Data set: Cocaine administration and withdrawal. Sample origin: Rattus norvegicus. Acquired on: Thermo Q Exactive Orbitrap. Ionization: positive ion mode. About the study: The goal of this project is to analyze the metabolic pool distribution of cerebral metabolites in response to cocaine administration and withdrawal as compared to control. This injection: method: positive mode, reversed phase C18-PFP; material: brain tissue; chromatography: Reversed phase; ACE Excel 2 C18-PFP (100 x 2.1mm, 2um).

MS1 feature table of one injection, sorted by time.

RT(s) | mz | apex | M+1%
49 | 678.9 | 4.9e4 | 39
49 | 168.2 | 1.0e5 | -
49 | 485.9 | 4.8e4 | -
49 | 619.8 | 2.9e4 | 40
50 | 809.9 | 3.4e4 | 50
50 | 306.1 | 9.3e4 | 9
51 | 123.1 | 7.2e4 | -
51 | 212.2 | 5.8e4 | -
51 | 184.4 | 5.7e4 | -
52 | 196.0 | 2.8e4 | -
52 | 130.2 | 8.1e4 | -
52 | 129.2 | 9.3e4 | -
52 | 351.2 | 6.0e4 | 18
52 | 321.9 | 3.9e4 | 29
52 | 251.1 | 3.6e4 | -
52 | 413.7 | 3.5e4 | -
53 | 89.3 | 2.7e4 | -
53 | 666.1 | 1.1e5 | -
53 | 764.8 | 9.8e4 | 33
53 | 764.1 | 3.6e4 | -
53 | 683.3 | 7.9e4 | -
53 | 267.2 | 5.5e4 | 25
53 | 648.8 | 4.9e4 | 28
53 | 192.1 | 4.5e4 | -
54 | 186.1 | 9.4e4 | -
54 | 143.2 | 4.7e4 | -
54 | 249.1 | 7.6e4 | 19
55 | 433.9 | 8.0e4 | 17
55 | 416.8 | 6.9e4 | 20
55 | 194.1 | 3.5e4 | -
55 | 212.2 | 3.4e4 | -
55 | 184.3 | 3.2e4 | -
55 | 180.2 | 5.1e4 | -
55 | 224.2 | 3.4e4 | -
55 | 514.9 | 2.9e4 | -
56 | 257.1 | 9.9e4 | 17
56 | 256.2 | 4.7e4 | -
56 | 154.1 | 4.7e4 | -
56 | 141.1 | 4.5e4 | -
56 | 348.1 | 3.4e4 | 13
56 | 231.1 | 3.2e4 | -
56 | 456.0 | 3.8e4 | 25
56 | 534.0 | 6.4e4 | 13
56 | 247.2 | 4.7e4 | -
56 | 285.8 | 4.5e4 | -
57 | 209.1 | 8.8e4 | -
57 | 297.9 | 3.1e4 | -
57 | 179.0 | 4.4e4 | -
57 | 521.8 | 3.7e4 | 38
58 | 305.0 | 3.2e4 | -
58 | 486.9 | 1.0e5 | 33
58 | 360.0 | 8.8e4 | -
58 | 318.9 | 3.9e4 | -
58 | 215.9 | 3.8e4 | -
59 | 311.8 | 4.7e4 | -
59 | 233.1 | 4.6e4 | -
59 | 425.0 | 2.7e4 | 37
59 | 157.2 | 5.7e4 | -
59 | 265.1 | 4.5e4 | -
59 | 212.1 | 3.2e4 | -
59 | 162.3 | 3.0e4 | -
60 | 219.1 | 1.1e5 | -
60 | 242.7 | 6.2e4 | -
60 | 946.0 | 6.8e4 | 41
60 | 926.8 | 4.7e4 | 52
60 | 837.5 | 3.9e4 | 75
60 | 221.1 | 2.9e4 | -
61 | 148.1 | 6.0e4 | -
61 | 225.0 | 4.5e4 | 24
61 | 882.1 | 4.1e4 | -
61 | 89.3 | 2.8e4 | -
62 | 103.2 | 5.0e4 | -
62 | 143.2 | 3.2e4 | -
62 | 152.2 | 3.1e4 | -
62 | 454.2 | 5.6e4 | 19
63 | 845.3 | 9.0e4 | -
63 | 810.7 | 6.2e4 | 36
63 | 641.8 | 5.9e4 | 26
63 | 247.1 | 3.9e4 | -
63 | 856.4 | 3.5e4 | -
63 | 648.8 | 2.9e4 | 30
63 | 855.6 | 2.6e4 | -
63 | 168.1 | 5.1e4 | -
63 | 184.1 | 2.8e4 | -
63 | 167.1 | 1.1e5 | -
63 | 242.0 | 3.1e4 | -
64 | 338.8 | 9.1e4 | 23
64 | 203.1 | 7.7e4 | -
64 | 204.2 | 6.2e4 | -
64 | 261.8 | 6.0e4 | -
64 | 325.1 | 2.9e4 | -
64 | 281.8 | 2.7e4 | -
64 | 109.1 | 1.0e5 | -
64 | 108.3 | 8.4e4 | -
64 | 192.1 | 5.4e4 | -
64 | 246.2 | 2.9e4 | -
65 | 996.7 | 9.4e4 | -
65 | 371.0 | 3.6e4 | -
65 | 851.6 | 3.4e4 | -
65 | 521.5 | 3.1e4 | 16
